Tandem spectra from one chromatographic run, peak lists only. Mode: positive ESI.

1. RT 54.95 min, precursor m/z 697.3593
strong (>30%): 680.3871 679.7722 323.2888
medium (5-30%): 641.5682 599.5818 573.6282 339.9746 311.2668 305.2815
weak (<5%): 678.9026 623.5207

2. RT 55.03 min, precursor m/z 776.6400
strong (>30%): 635.6182 392.2760 184.0074
medium (5-30%): 758.5650 652.6231 634.6204 591.5599 390.2462 385.2600 185.9917 185.0028

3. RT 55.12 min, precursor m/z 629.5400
strong (>30%): 611.6151 342.2842 341.2744
medium (5-30%): 612.6126 610.6627 599.6254 345.2709 343.2872 313.2321 271.2075 265.2224 264.2257 263.2086 262.2047

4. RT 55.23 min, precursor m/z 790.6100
strong (>30%): 605.5757 184.0068
medium (5-30%): 649.5403 185.0108

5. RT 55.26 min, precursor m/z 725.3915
strong (>30%): 708.3865 351.3256
medium (5-30%): 707.7636 666.5668 365.2479 364.2448 339.9528 333.3044
weak (<5%): 362.3109

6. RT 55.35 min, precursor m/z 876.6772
strong (>30%): 735.6345 184.0288
medium (5-30%): 691.7112 603.6000 577.5735
weak (<5%): 745.7358

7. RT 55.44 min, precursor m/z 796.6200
strong (>30%): 634.6090 616.5862 183.9659
medium (5-30%): 737.5388 655.5490 618.6080 604.6003

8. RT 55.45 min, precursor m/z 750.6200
strong (>30%): 390.2539 387.2620 364.2423 183.9975
medium (5-30%): 732.5574 626.6077 609.5657 392.2697 365.2451 361.2294 359.2106 186.0179 184.9908
weak (<5%): 371.0135

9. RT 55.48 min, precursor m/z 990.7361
strong (>30%): 973.6139 972.7075 955.5168 885.8250 854.5907 828.5096 768.8228 691.7431 689.9470 666.8058 659.6674 648.7542 520.5905
medium (5-30%): 691.1202

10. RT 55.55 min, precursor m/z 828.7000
strong (>30%): 666.6617 184.0131
medium (5-30%): 810.6737 687.6122 629.6068 185.0501

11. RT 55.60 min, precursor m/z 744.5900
strong (>30%): 603.5250 184.0051
medium (5-30%): 726.6255 504.3348 420.2975 406.2840 392.2698 378.2687
weak (<5%): 604.2618 339.2575

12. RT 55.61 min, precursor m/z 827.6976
strong (>30%): 184.0102
medium (5-30%): 809.7236 686.6481 628.5549
weak (<5%): 185.0027

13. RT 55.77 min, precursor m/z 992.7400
strong (>30%): 975.8965 974.9183 907.6577 856.6755 668.7294
medium (5-30%): 984.7275 957.7617 910.7180 867.9261 830.0494 650.8470 626.4523 390.0147 309.2293

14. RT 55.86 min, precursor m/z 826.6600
strong (>30%): 685.6386 627.5538 184.0084
medium (5-30%): 684.6584

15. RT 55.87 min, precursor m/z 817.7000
strong (>30%): 184.0179
medium (5-30%): 799.7323 632.6002 186.0383 185.0160
weak (<5%): 758.6482

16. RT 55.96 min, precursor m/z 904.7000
strong (>30%): 184.0131
medium (5-30%): 887.7487 773.6646 768.6317 605.5858 603.5936 593.5482 186.1241 185.0754

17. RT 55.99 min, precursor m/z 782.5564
strong (>30%): 723.5217 184.0103
medium (5-30%): 764.6466 641.6166 620.6331 602.6245 599.5303 420.3277 392.2854 391.3080 363.2814
weak (<5%): 393.2789

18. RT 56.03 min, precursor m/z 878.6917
strong (>30%): 184.0111
medium (5-30%): 819.5939 761.7001 747.5126 742.6329 737.6709 695.6738 605.6087 579.5294 577.5624
weak (<5%): 860.7714 810.6756 796.7819 564.5851

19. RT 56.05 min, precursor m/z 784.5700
strong (>30%): 725.5384 724.5383 643.6122 446.3188 390.2583 184.0075
medium (5-30%): 766.6331 600.5200 418.2851 395.3361 393.2878 367.2653 339.2556 184.8961

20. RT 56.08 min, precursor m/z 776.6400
strong (>30%): 392.3028 385.2777 184.0348
medium (5-30%): 758.5704 733.6432 652.7008 635.6118 591.5988 577.5450 390.2872 387.3112 186.0177 185.0300

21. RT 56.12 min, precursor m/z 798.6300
strong (>30%): 739.5461 657.6102 184.0146
medium (5-30%): 780.6273 755.5516 738.6157 636.6304 635.6230 618.6189 617.6526 613.5444 460.2407 459.2480 184.9974

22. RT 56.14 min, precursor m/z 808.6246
strong (>30%): 420.3221 389.2964
medium (5-30%): 790.6321 749.5104 667.6436 628.6461 392.2895 184.0107
weak (<5%): 417.3394

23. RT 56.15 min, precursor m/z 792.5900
strong (>30%): 651.5619 607.6012 184.0409
medium (5-30%): 774.7086 733.5965 630.6691 612.6496 606.6224 605.6345 264.2556 186.0104 185.0291

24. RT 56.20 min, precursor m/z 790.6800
strong (>30%): 605.5588 184.0099
medium (5-30%): 772.6866 649.5237 184.9893

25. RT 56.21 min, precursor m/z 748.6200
strong (>30%): 184.0178
medium (5-30%): 607.5919 385.2693 364.2433 184.9519

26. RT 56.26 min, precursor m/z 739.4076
strong (>30%): 722.3901 365.3360
medium (5-30%): 721.7465 603.5358 598.5262 475.2596 401.2146 379.2762 378.2986 347.3084 339.9285 303.2685 265.1901
weak (<5%): 419.2515

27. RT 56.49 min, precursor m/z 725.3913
strong (>30%): 708.3766 707.5670 666.5158 365.2399 364.2252 351.3187
medium (5-30%): 682.5089 669.4821 627.5526 601.6418 362.2576 361.2510 339.9566 333.3090

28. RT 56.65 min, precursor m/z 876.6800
strong (>30%): 184.0246
medium (5-30%): 735.6763 577.5241
weak (<5%): 817.6365 603.5893

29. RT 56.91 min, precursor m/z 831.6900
strong (>30%): 183.9922
medium (5-30%): 813.7234 669.6562 184.9973
weak (<5%): 185.9836

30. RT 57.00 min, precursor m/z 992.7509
strong (>30%): 830.7185 668.7589
medium (5-30%): 975.6358 974.7634 856.6634 650.7330

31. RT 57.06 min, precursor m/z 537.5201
strong (>30%): 520.0195 281.2293 225.1836
medium (5-30%): 504.1157 297.2635 263.2514 239.2192 183.1386 169.1393 155.0850 141.0962 127.0509 123.0751 113.0715

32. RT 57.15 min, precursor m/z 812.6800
strong (>30%): 650.6711 632.6597 631.6809
medium (5-30%): 649.6912 648.6519 634.6805 633.6756 630.6833 627.5722
weak (<5%): 620.6617

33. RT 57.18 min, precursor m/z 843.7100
strong (>30%): 825.7183 183.9902
medium (5-30%): 824.7311 505.2468 186.0049 185.0135

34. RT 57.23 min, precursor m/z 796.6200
strong (>30%): 737.5826 655.6025 184.0164
medium (5-30%): 736.5988 634.7194 616.6390 523.4933 184.9349

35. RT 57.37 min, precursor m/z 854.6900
strong (>30%): 183.9983
medium (5-30%): 795.6365 713.6448 184.9712
weak (<5%): 836.5970 794.6984 655.6226

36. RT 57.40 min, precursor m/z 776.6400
strong (>30%): 392.2670 184.0177
medium (5-30%): 758.5617 635.6703 591.5662 390.2742 385.2485 185.0014
weak (<5%): 186.0115

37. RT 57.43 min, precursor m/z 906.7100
strong (>30%): 184.9880 183.9972
medium (5-30%): 888.7070 824.7900 770.6373 605.6216 594.6685 593.4487 186.0108
weak (<5%): 723.7657 646.5675

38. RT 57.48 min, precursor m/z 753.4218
strong (>30%): 736.3910 392.2544 379.3173 361.3067
medium (5-30%): 735.7013 612.6198 393.2354 362.2853 339.9442
weak (<5%): 709.5081 364.1923

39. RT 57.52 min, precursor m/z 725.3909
strong (>30%): 708.4030 707.6748 666.5118 365.2520 364.2399 362.2420 351.3378
medium (5-30%): 706.8210 681.4949 669.5875 601.6367 361.2347 339.9828 333.3156

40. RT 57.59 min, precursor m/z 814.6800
strong (>30%): 629.5809 184.0076
medium (5-30%): 796.7176 673.6096 633.6663 632.6600 184.9789
weak (<5%): 795.6969 755.5247 651.6531 631.6198

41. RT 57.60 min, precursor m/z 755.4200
strong (>30%): 738.2365 381.3848 380.3713 379.3657 361.3799
medium (5-30%): 696.5562 695.5294 614.6194 393.2774 392.3583 363.3759 362.3952 341.9615 339.9882

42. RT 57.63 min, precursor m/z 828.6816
strong (>30%): 687.6457 184.0116
medium (5-30%): 810.6949

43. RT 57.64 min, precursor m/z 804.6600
strong (>30%): 184.0081
medium (5-30%): 680.6334 185.0017
weak (<5%): 663.6463 185.9953

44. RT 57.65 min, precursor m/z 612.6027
strong (>30%): 264.2377
medium (5-30%): 366.3654

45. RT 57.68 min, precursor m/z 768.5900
strong (>30%): 627.5761 184.0090
medium (5-30%): 709.5497

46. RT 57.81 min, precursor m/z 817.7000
strong (>30%): 183.9928
medium (5-30%): 799.7077 798.6819 186.0096 184.9806

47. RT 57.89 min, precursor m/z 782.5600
strong (>30%): 723.5179
medium (5-30%): 641.5917 602.5687 599.5154 420.2600 184.0069
weak (<5%): 739.5688 724.5072 620.6265 392.2835

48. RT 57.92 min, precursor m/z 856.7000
strong (>30%): 694.6927 184.0114
medium (5-30%): 797.6284 796.7122 769.5636 184.9978
weak (<5%): 813.6736 715.7420 186.0657

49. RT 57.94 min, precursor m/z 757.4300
strong (>30%): 740.4203 739.6384 698.5051 697.5098 381.3517 380.3783 183.9956
medium (5-30%): 633.6035 603.5627 391.3303 390.3019 382.3804 379.4104 363.3688

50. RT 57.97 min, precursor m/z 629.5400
strong (>30%): 342.2729 341.2774 264.2213
medium (5-30%): 612.5753 611.5996 600.6121 345.2456 343.2623 289.2138 282.2987 271.2001 267.1946
weak (<5%): 555.5256 327.2177

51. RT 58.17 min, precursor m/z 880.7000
strong (>30%): 184.0074
medium (5-30%): 863.5599 821.7538 798.7047 739.6916 185.0340
weak (<5%): 621.5526 579.5225 186.1333

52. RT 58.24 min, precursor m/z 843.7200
strong (>30%): 184.0149
medium (5-30%): 825.7435 824.7694 505.2208 184.9918

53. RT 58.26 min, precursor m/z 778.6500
strong (>30%): 654.6555 184.0258
medium (5-30%): 778.6586 760.6051 655.6465 637.6024 392.3002 387.2880 371.0511 185.0143

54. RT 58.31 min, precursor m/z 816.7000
strong (>30%): 184.0445
medium (5-30%): 798.7246 797.7347 185.0146

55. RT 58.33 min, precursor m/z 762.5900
strong (>30%): 184.0073
medium (5-30%): 577.5295 185.9904 184.9769

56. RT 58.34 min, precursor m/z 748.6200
strong (>30%): 184.0182
medium (5-30%): 730.5357 607.5879 385.2621 364.2553 184.9342

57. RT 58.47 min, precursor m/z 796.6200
strong (>30%): 737.6005 655.6349 616.6911 615.6823 264.2636 184.0418
medium (5-30%): 634.6989 633.7374 618.6717 617.7163 614.7163 459.2668 292.2925 265.2589

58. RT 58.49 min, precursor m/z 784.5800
strong (>30%): 725.5392 184.0012
medium (5-30%): 766.6529 724.5078 643.5879 601.6260 474.3898 448.3615 446.3348 420.3362 395.3303 393.3157 392.2846 390.2758

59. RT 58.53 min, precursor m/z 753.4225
strong (>30%): 736.4120 379.3502 361.3461
medium (5-30%): 735.7566 612.5662 393.2720 392.2800 362.3184 339.9854

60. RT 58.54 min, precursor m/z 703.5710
strong (>30%): 184.0179
medium (5-30%): 685.6050 365.2690 364.2399

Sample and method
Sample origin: Homo sapiens
Mass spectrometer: LTQ Orbitrap Velos
Preparation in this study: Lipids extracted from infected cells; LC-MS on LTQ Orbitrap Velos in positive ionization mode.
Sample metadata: dose: MOI 5; method: lipidomics, positive ionization, LTQ Orbitrap Velos; strain: 2B4; material: cells; treatment: mock infection; time: 72 h post-infection
Study: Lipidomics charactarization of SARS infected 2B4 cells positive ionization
